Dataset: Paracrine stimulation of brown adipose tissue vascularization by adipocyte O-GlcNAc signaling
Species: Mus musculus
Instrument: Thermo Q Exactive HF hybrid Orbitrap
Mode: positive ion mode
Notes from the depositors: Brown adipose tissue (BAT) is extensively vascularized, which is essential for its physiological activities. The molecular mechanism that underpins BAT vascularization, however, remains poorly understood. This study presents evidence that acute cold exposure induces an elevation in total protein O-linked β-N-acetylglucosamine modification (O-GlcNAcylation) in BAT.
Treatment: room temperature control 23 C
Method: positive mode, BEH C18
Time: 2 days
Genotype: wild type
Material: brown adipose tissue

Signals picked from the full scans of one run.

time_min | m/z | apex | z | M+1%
8.15 | 361.2842 | 6.5e5 | - | -
8.15 | 452.2315 | 5.8e5 | - | -
8.15 | 342.2605 | 5.7e5 | - | -
8.15 | 85.0554 | 5.5e5 | - | -
8.15 | 418.1669 | 5.1e5 | - | -
8.15 | 336.2510 | 4.8e5 | 1 | 32
8.15 | 449.1856 | 4.3e5 | - | -
8.15 | 300.2311 | 4.3e5 | - | -
8.15 | 454.1890 | 4.3e5 | - | -
8.15 | 436.1779 | 4.1e5 | - | -
8.15 | 324.2495 | 3.6e5 | - | -
8.15 | 467.2328 | 3.1e5 | - | -
8.15 | 302.9405 | 3.0e5 | - | -
8.16 | 127.9642 | 3.2e5 | - | -
8.17 | 87.0806 | 3.5e6 | - | -
8.17 | 359.1827 | 4.3e5 | - | -
8.17 | 126.9677 | 3.4e5 | - | -
8.18 | 276.1018 | 3.2e5 | - | -
8.18 | 229.1112 | 3.2e5 | - | -
8.19 | 335.2189 | 4.8e5 | - | -
8.19 | 371.2790 | 4.5e5 | - | -
8.19 | 389.2897 | 4.1e5 | - | -
8.20 | 411.2717 | 1.4e6 | 1 | 22
8.20 | 186.1855 | 3.7e5 | - | -
8.20 | 209.1538 | 3.3e5 | - | -
8.21 | 258.2791 | 2.6e6 | 1 | 18
8.21 | 241.1773 | 1.1e6 | - | -
8.22 | 338.2665 | 2.7e6 | 1 | 20
8.22 | 316.2846 | 1.8e6 | 1 | 19
8.22 | 298.2740 | 1.1e6 | 1 | 17
8.22 | 280.2634 | 5.2e5 | 1 | 19
8.22 | 318.3000 | 4.7e5 | - | -
8.23 | 327.0780 | 7.3e5 | 1 | 21
8.23 | 307.0939 | 4.4e5 | - | -
8.23 | 288.2533 | 3.7e5 | - | -
8.24 | 111.1170 | 2.0e6 | 1 | 9
8.24 | 113.0962 | 1.8e6 | 1 | 7
8.24 | 127.1119 | 1.4e6 | 1 | 7
8.24 | 95.0856 | 1.1e6 | - | -
8.24 | 153.0888 | 7.0e5 | - | -
8.24 | 81.0312 | 5.8e5 | - | -
8.24 | 264.2533 | 5.4e5 | 1 | 12
8.24 | 223.0638 | 5.0e5 | - | -
8.24 | 228.2687 | 4.4e5 | - | -
8.24 | 245.1061 | 3.7e5 | - | -
8.24 | 167.1620 | 3.2e5 | - | -
8.27 | 291.1954 | 2.0e6 | 1 | 19
8.27 | 300.2896 | 1.9e6 | 1 | 19
8.27 | 331.1879 | 1.2e6 | 1 | 20
8.27 | 214.2531 | 6.3e5 | - | -
8.27 | 142.1592 | 4.1e5 | - | -
8.27 | 165.0548 | 3.3e5 | - | -
8.28 | 143.9592 | 2.7e6 | - | -
8.28 | 140.9619 | 2.5e6 | - | -
8.28 | 432.2381 | 2.1e6 | 1 | 26
8.28 | 257.1512 | 1.4e6 | 1 | 15
8.28 | 460.2696 | 9.1e5 | 1 | 26
8.28 | 453.1676 | 5.1e5 | 1 | 29
8.29 | 415.2115 | 4.6e6 | 1 | 26
8.29 | 437.1935 | 4.2e6 | 1 | 27
8.29 | 163.0755 | 2.5e6 | 1 | 9
8.29 | 149.0963 | 9.2e5 | - | -
8.29 | 343.1539 | 8.5e5 | 1 | 21
8.29 | 234.1854 | 3.2e5 | - | -
8.29 | 270.2427 | 3.1e5 | - | -
8.30 | 161.0963 | 2.8e6 | 1 | 11
8.30 | 299.1617 | 2.6e6 | 1 | 17
8.30 | 198.1855 | 1.5e6 | 1 | 15
8.30 | 365.1358 | 1.5e6 | 1 | 23
8.30 | 203.1069 | 1.4e6 | 1 | 14
8.30 | 221.1174 | 5.5e5 | - | -
8.30 | 311.2216 | 4.7e5 | 1 | 21
8.30 | 293.2112 | 4.2e5 | - | -
8.30 | 220.1673 | 3.3e5 | - | -
8.31 | 125.9864 | 1.5e6 | - | -
8.32 | 440.3371 | 4.4e5 | 1 | 32
8.33 | 208.1674 | 1.0e6 | - | -
8.35 | 301.1773 | 4.1e6 | 1 | 17
8.35 | 245.1748 | 2.3e6 | 1 | 14
8.35 | 267.1566 | 1.7e6 | 1 | 15
8.35 | 107.0493 | 1.4e6 | - | -
8.35 | 335.2190 | 8.3e5 | 1 | 16
8.35 | 227.1643 | 6.2e5 | 1 | 13
8.35 | 295.2267 | 4.6e5 | - | -
8.35 | 330.2637 | 4.3e5 | 1 | 24
8.35 | 115.0391 | 3.7e5 | - | -
8.35 | 167.0704 | 3.7e5 | - | -
8.35 | 363.1477 | 3.5e5 | - | -
8.35 | 372.3107 | 3.5e5 | - | -
8.35 | 271.1668 | 8.1e5 | - | -
8.36 | 286.2739 | 1.5e6 | 1 | 17
8.36 | 143.9970 | 3.5e5 | - | -
8.37 | 415.2115 | 2.7e6 | - | -
8.37 | 338.2664 | 2.2e6 | 1 | 18
8.37 | 316.2844 | 2.1e6 | 1 | 20
8.37 | 298.2739 | 7.8e5 | - | -
8.37 | 438.1969 | 6.8e5 | 1 | 17
8.37 | 270.2427 | 3.0e5 | - | -
8.38 | 125.9864 | 1.7e6 | 1 | 4
8.38 | 337.2348 | 1.5e6 | 1 | 19
8.38 | 279.2318 | 1.2e6 | 1 | 18
8.38 | 294.2427 | 1.1e6 | 1 | 17
8.38 | 315.2528 | 1.1e6 | - | -
8.38 | 297.2423 | 9.4e5 | 1 | 21
8.39 | 219.1745 | 1.3e6 | 1 | 15
8.39 | 163.1119 | 4.9e5 | - | -
8.39 | 158.9725 | 4.8e5 | - | -
8.39 | 316.2245 | 4.2e5 | 1 | 23
8.41 | 251.2006 | 7.9e5 | - | -
8.42 | 199.1695 | 6.3e5 | - | -
8.42 | 182.9854 | 5.0e5 | - | -
8.43 | 360.1804 | 5.0e6 | 1 | 21
8.43 | 105.0336 | 2.0e6 | 1 | 9
8.43 | 239.1618 | 7.4e5 | - | -
8.43 | 381.1097 | 6.3e5 | 1 | 21
8.43 | 277.0859 | 4.7e5 | 1 | 20
8.43 | 220.5728 | 4.3e5 | - | -
8.43 | 707.2822 | 4.2e5 | 1 | 44
8.43 | 158.0127 | 3.1e5 | - | -
8.43 | 94.0414 | 2.9e5 | - | -
8.44 | 388.2117 | 2.1e6 | 1 | 22
8.45 | 263.1617 | 1.9e6 | 1 | 14
8.45 | 223.1694 | 1.0e6 | 1 | 16
8.45 | 241.1801 | 1.0e6 | - | -
8.45 | 258.2064 | 5.8e5 | - | -
8.45 | 181.1589 | 5.5e5 | 1 | 13
8.46 | 125.9864 | 1.7e6 | - | -
8.46 | 277.1198 | 6.0e5 | - | -
8.46 | 252.1958 | 4.8e5 | - | -
8.46 | 398.3264 | 4.5e5 | 1 | 25
8.47 | 278.2478 | 2.5e6 | 1 | 18
8.47 | 324.3260 | 9.0e5 | 1 | 22
8.47 | 195.1018 | 4.3e5 | - | -
8.48 | 263.2005 | 2.5e6 | 1 | 19
8.48 | 303.1929 | 6.7e5 | - | -
8.49 | 300.2896 | 1.6e6 | 1 | 18
8.49 | 221.1538 | 3.2e5 | - | -
8.51 | 203.1433 | 3.8e5 | - | -
8.51 | 512.3354 | 3.6e5 | - | -
8.52 | 269.2475 | 4.1e5 | - | -
8.52 | 215.1301 | 3.1e5 | - | -
8.52 | 91.0544 | 3.0e5 | - | -
8.53 | 311.2581 | 3.1e6 | 1 | 19
8.53 | 347.2791 | 2.8e6 | 1 | 21
8.53 | 353.2088 | 1.5e6 | 1 | 18
8.53 | 360.3108 | 1.4e6 | 1 | 22
8.53 | 353.1999 | 1.2e6 | 1 | 22
8.53 | 183.1382 | 1.1e6 | - | -
8.53 | 369.1723 | 1.0e6 | 1 | 18
8.53 | 201.1489 | 7.9e5 | - | -
8.53 | 169.1225 | 7.3e5 | - | -
8.53 | 165.1276 | 6.4e5 | - | -
8.53 | 261.2214 | 6.0e5 | - | -
8.53 | 615.3867 | 6.0e5 | - | -
8.53 | 145.1225 | 6.0e5 | - | -
8.53 | 215.1644 | 5.2e5 | - | -
8.53 | 187.1332 | 5.2e5 | - | -
8.53 | 399.2054 | 5.0e5 | - | -
8.53 | 368.1752 | 4.8e5 | - | -
8.53 | 371.2105 | 4.8e5 | - | -
8.53 | 312.2534 | 4.6e5 | - | -
8.53 | 373.1681 | 4.4e5 | - | -
8.53 | 147.1170 | 4.2e5 | - | -
8.53 | 153.1276 | 4.1e5 | - | -
8.53 | 123.1170 | 3.7e5 | - | -
8.53 | 369.2486 | 3.4e5 | - | -
8.53 | 329.2687 | 3.3e5 | - | -
8.53 | 199.1332 | 3.3e5 | - | -
8.53 | 167.1433 | 3.3e5 | - | -
8.53 | 84.3073 | 2.9e5 | - | -
8.54 | 223.0967 | 1.0e6 | - | -
8.54 | 579.2934 | 8.5e5 | - | -
8.54 | 281.1661 | 6.7e5 | - | -
8.54 | 95.0857 | 5.4e5 | - | -
8.54 | 316.1794 | 4.8e5 | - | -
8.55 | 99.9693 | 3.3e5 | - | -
8.56 | 374.3629 | 5.2e5 | - | -
8.57 | 175.9855 | 1.5e6 | - | -
8.57 | 259.1905 | 9.9e5 | 1 | 19
8.57 | 281.1723 | 5.9e5 | - | -
8.57 | 253.2164 | 4.4e5 | - | -
8.57 | 442.3529 | 3.9e5 | - | -
8.58 | 173.9850 | 1.2e6 | - | -
8.58 | 212.2012 | 1.1e6 | - | -
8.58 | 288.2533 | 1.0e6 | 1 | 21
8.58 | 134.9966 | 9.7e5 | - | -
8.58 | 267.1721 | 7.7e5 | - | -
8.58 | 177.9809 | 6.0e5 | - | -
8.58 | 415.2116 | 5.1e5 | 1 | 20
8.58 | 350.2665 | 3.4e5 | - | -
8.60 | 200.2013 | 1.6e6 | - | -
8.60 | 448.3425 | 1.4e6 | 1 | 31
8.60 | 278.2480 | 1.2e6 | - | -
8.60 | 324.2170 | 4.4e6 | 1 | 19
8.60 | 579.2935 | 3.4e6 | 1 | 30
8.60 | 163.0392 | 1.8e6 | 1 | 10
8.60 | 317.1150 | 1.7e6 | 1 | 17
8.60 | 181.0498 | 1.6e6 | - | -
8.60 | 130.9877 | 1.3e6 | - | -
8.60 | 121.0286 | 1.0e6 | - | -
8.60 | 363.1116 | 8.5e5 | - | -
8.60 | 379.0840 | 7.2e5 | - | -
8.60 | 285.1673 | 6.9e5 | - | -
8.60 | 129.9799 | 6.2e5 | - | -
8.60 | 186.9812 | 6.1e5 | - | -
8.60 | 381.0844 | 5.9e5 | - | -
8.60 | 263.2370 | 5.8e5 | 1 | 18
8.60 | 270.2430 | 5.0e5 | - | -
8.60 | 363.3105 | 4.4e5 | - | -
8.60 | 378.0871 | 3.8e5 | - | -
8.60 | 75.2840 | 3.7e5 | - | -
8.60 | 598.4090 | 3.1e5 | - | -
8.60 | 347.1339 | 3.0e5 | - | -
8.60 | 302.0699 | 3.0e5 | - | -
8.61 | 298.2741 | 4.9e6 | 1 | 18
8.61 | 320.2560 | 4.6e6 | 1 | 20
8.61 | 343.3319 | 3.1e5 | - | -
8.62 | 143.9592 | 2.8e6 | 1 | 4
8.62 | 184.9858 | 1.3e6 | - | -
8.62 | 286.3105 | 1.1e6 | 1 | 21
8.62 | 179.0229 | 4.0e5 | - | -
8.63 | 277.2164 | 2.9e6 | 1 | 18
8.63 | 140.9619 | 2.9e6 | - | -
8.63 | 125.9865 | 1.7e6 | - | -
8.63 | 317.2087 | 7.0e5 | 1 | 20
8.63 | 256.2273 | 6.6e5 | - | -
8.64 | 212.2012 | 3.7e6 | 1 | 14
8.64 | 356.3523 | 2.0e6 | 1 | 22
8.64 | 234.1830 | 8.2e5 | - | -
8.65 | 279.2319 | 2.6e6 | 1 | 19
8.65 | 383.2040 | 1.4e6 | 1 | 19
8.65 | 359.2193 | 1.2e6 | 1 | 22
8.65 | 354.2639 | 8.0e5 | 1 | 23
8.65 | 328.3209 | 7.6e5 | 1 | 24
8.65 | 265.2163 | 7.2e5 | - | -
8.65 | 219.1746 | 6.5e5 | - | -
8.65 | 319.2262 | 6.3e5 | - | -
8.65 | 165.0913 | 3.9e5 | - | -
8.65 | 378.2486 | 3.8e5 | - | -
8.65 | 227.2008 | 3.7e5 | - | -
8.65 | 177.1641 | 3.1e5 | - | -
8.66 | 242.2844 | 2.1e6 | 1 | 18
8.66 | 293.2086 | 6.8e5 | 1 | 21
8.66 | 285.2424 | 5.4e5 | 1 | 22
8.67 | 271.2268 | 8.3e5 | 1 | 19
8.67 | 273.1850 | 7.7e5 | 1 | 20
8.68 | 284.2584 | 6.9e5 | 1 | 22
8.68 | 261.2213 | 4.2e5 | - | -
8.68 | 306.2403 | 3.6e5 | - | -
8.68 | 284.1533 | 3.6e5 | - | -
8.68 | 96.9720 | 3.4e5 | - | -
8.69 | 278.2479 | 3.8e6 | 1 | 19
8.69 | 224.2011 | 5.3e5 | 1 | 15
8.69 | 221.0846 | 4.3e5 | - | -
8.69 | 163.0607 | 3.3e5 | - | -
8.70 | 141.9588 | 4.8e6 | - | -
8.70 | 143.9592 | 2.7e6 | - | -
8.70 | 125.9864 | 1.8e6 | - | -
8.72 | 360.3624 | 4.4e5 | - | -
8.73 | 341.3162 | 9.1e5 | 1 | 21
8.73 | 334.2142 | 5.8e5 | 1 | 18
8.73 | 339.2503 | 3.0e5 | - | -
8.74 | 400.3421 | 1.8e6 | 1 | 26
8.75 | 255.2319 | 1.3e6 | - | -
8.76 | 320.2559 | 4.8e6 | 1 | 19
8.76 | 125.9864 | 1.7e6 | - | -
8.76 | 343.3318 | 3.2e5 | - | -
8.77 | 341.2086 | 4.0e6 | 1 | 21
8.77 | 283.2056 | 9.6e5 | - | -
8.77 | 219.1745 | 8.6e5 | 1 | 15
8.77 | 357.1737 | 3.6e5 | - | -
8.77 | 252.1595 | 3.5e5 | - | -
8.77 | 265.1951 | 3.0e5 | - | -
8.77 | 221.1538 | 2.9e5 | - | -
8.78 | 314.3052 | 6.1e5 | 1 | 20
8.79 | 150.1127 | 3.1e6 | - | -
8.79 | 321.1485 | 4.6e5 | - | -
8.79 | 367.1903 | 3.3e5 | - | -
8.79 | 389.1723 | 3.3e5 | - | -
8.80 | 265.1774 | 1.4e6 | - | -
8.80 | 243.1956 | 6.1e5 | - | -
8.80 | 115.0367 | 4.6e5 | - | -
8.80 | 225.1852 | 4.4e5 | - | -
8.80 | 110.0088 | 4.1e5 | - | -
8.80 | 183.1746 | 4.0e5 | - | -
8.80 | 260.2220 | 3.2e5 | - | -
8.80 | 207.1746 | 3.0e5 | - | -
8.81 | 426.3578 | 4.5e6 | 1 | 28
8.81 | 161.0123 | 2.2e6 | - | -
8.81 | 352.3573 | 6.1e5 | 1 | 25
8.81 | 273.2060 | 3.2e5 | - | -
8.82 | 310.2375 | 4.9e6 | 1 | 18
8.82 | 315.1929 | 2.4e6 | 1 | 16
8.82 | 107.0493 | 2.1e6 | - | -
8.82 | 181.0861 | 7.3e5 | - | -
8.83 | 237.1487 | 3.2e5 | - | -
8.83 | 338.2689 | 3.0e5 | - | -
8.84 | 280.2631 | 3.9e6 | 1 | 19
8.84 | 125.9863 | 1.8e6 | - | -
8.85 | 150.1126 | 3.4e6 | - | -
8.85 | 335.2189 | 1.5e6 | 1 | 15
8.85 | 300.2894 | 1.1e6 | 1 | 22
8.85 | 309.2421 | 5.8e5 | - | -
8.85 | 172.9881 | 5.1e5 | - | -
8.85 | 312.2530 | 5.1e5 | - | -
8.85 | 335.1979 | 5.0e5 | - | -
8.85 | 322.2712 | 4.3e5 | - | -
8.85 | 227.1642 | 4.1e5 | - | -
8.85 | 195.1381 | 3.8e5 | - | -
8.85 | 271.2266 | 3.7e5 | - | -
8.85 | 223.1693 | 3.4e5 | - | -
8.86 | 277.2161 | 3.0e6 | 1 | 21
8.86 | 317.2084 | 2.8e6 | 1 | 19
8.86 | 335.1891 | 6.5e5 | - | -
8.86 | 333.1509 | 6.0e5 | 1 | 20
8.86 | 261.2211 | 4.7e5 | - | -
8.86 | 206.1666 | 4.1e5 | - | -
8.86 | 252.1957 | 4.1e5 | - | -
8.86 | 342.2999 | 3.4e5 | - | -
8.87 | 255.2318 | 2.3e6 | 1 | 18
8.87 | 237.2212 | 5.4e5 | - | -
8.87 | 290.2688 | 4.3e5 | - | -
8.87 | 257.1511 | 3.0e5 | - | -
8.88 | 141.9588 | 4.8e6 | - | -
8.88 | 304.2481 | 4.7e6 | 1 | 17
8.88 | 111.1169 | 3.7e6 | 1 | 8
8.88 | 287.2216 | 2.3e6 | 1 | 17
8.88 | 332.2793 | 9.2e5 | 1 | 19
8.88 | 214.2167 | 6.2e5 | - | -
8.88 | 516.3090 | 4.0e5 | - | -
8.89 | 297.2035 | 2.1e6 | 1 | 13
8.89 | 275.2217 | 9.1e5 | - | -
8.89 | 257.2112 | 5.7e5 | - | -
8.92 | 403.2326 | 4.0e6 | 1 | 21
8.92 | 425.2147 | 3.4e6 | 1 | 23
8.92 | 101.0962 | 3.2e6 | - | -
8.92 | 314.3417 | 6.5e5 | 1 | 21
8.92 | 253.2163 | 6.3e5 | - | -
8.92 | 329.1594 | 5.0e5 | - | -
8.92 | 293.2084 | 4.7e5 | - | -
8.93 | 226.2167 | 4.6e6 | 1 | 16
8.93 | 269.2112 | 2.0e6 | 1 | 15
8.93 | 291.1930 | 1.9e6 | 1 | 15
8.93 | 248.1986 | 1.0e6 | - | -
8.93 | 251.2007 | 7.1e5 | - | -
8.93 | 492.3090 | 5.3e5 | 1 | 26
8.93 | 191.1797 | 5.2e5 | - | -
8.93 | 286.2376 | 5.1e5 | - | -
8.93 | 209.1902 | 4.1e5 | - | -
8.93 | 319.2842 | 3.0e5 | - | -
8.94 | 319.2242 | 1.5e6 | 1 | 18
8.94 | 297.2424 | 1.3e6 | - | -
8.94 | 227.2119 | 3.4e5 | - | -
8.95 | 270.3155 | 3.6e6 | 1 | 21
8.95 | 225.1851 | 1.5e6 | - | -
8.95 | 207.1746 | 8.7e5 | - | -
8.95 | 212.1647 | 7.8e5 | - | -
8.95 | 177.0072 | 5.3e5 | - | -
8.96 | 468.3088 | 2.3e6 | 1 | 22
8.96 | 253.6314 | 5.2e5 | - | -
8.96 | 405.2612 | 3.5e5 | - | -
8.97 | 327.2318 | 3.4e6 | 1 | 26
8.97 | 367.2243 | 1.4e6 | 1 | 25
8.98 | 214.2168 | 1.7e6 | 1 | 12
8.98 | 281.2475 | 1.3e6 | 1 | 19
8.98 | 321.2398 | 1.1e6 | 1 | 18
8.98 | 263.2370 | 6.2e5 | - | -
8.99 | 285.2213 | 1.4e6 | 1 | 19
8.99 | 388.3938 | 1.2e6 | 1 | 29
8.99 | 359.1893 | 9.9e5 | - | -
8.99 | 237.1850 | 4.6e5 | - | -
8.99 | 377.1620 | 4.3e5 | - | -
8.99 | 359.1982 | 3.7e5 | - | -
8.99 | 366.3002 | 3.7e5 | - | -
8.99 | 293.2106 | 3.4e5 | - | -
8.99 | 217.1589 | 3.0e5 | - | -
8.99 | 375.1618 | 2.9e5 | - | -
9.00 | 141.9588 | 4.6e6 | - | -
9.00 | 542.3251 | 2.0e6 | 1 | 30
9.00 | 255.2319 | 1.3e6 | - | -
9.00 | 350.2301 | 5.3e5 | 1 | 20
9.00 | 290.6392 | 4.7e5 | - | -
9.00 | 280.2246 | 4.2e5 | - | -
9.00 | 416.2771 | 3.0e5 | - | -
9.01 | 276.2322 | 2.3e6 | 1 | 22
9.01 | 518.3249 | 1.4e6 | - | -
9.01 | 298.2141 | 7.7e5 | - | -
9.01 | 341.2085 | 3.4e5 | - | -
9.02 | 140.9619 | 2.8e6 | - | -
9.02 | 299.1857 | 1.9e6 | - | -
9.02 | 325.1624 | 1.5e6 | - | -
9.02 | 320.2071 | 1.2e6 | - | -
9.02 | 317.1962 | 7.8e5 | - | -
9.02 | 331.2118 | 6.5e5 | - | -
9.02 | 343.3317 | 4.9e5 | - | -
9.02 | 285.1701 | 3.9e5 | - | -
9.02 | 144.9810 | 3.6e5 | - | -
9.02 | 278.6392 | 3.5e5 | - | -
9.02 | 303.1807 | 3.3e5 | - | -
9.03 | 500.2778 | 3.1e6 | 1 | 29
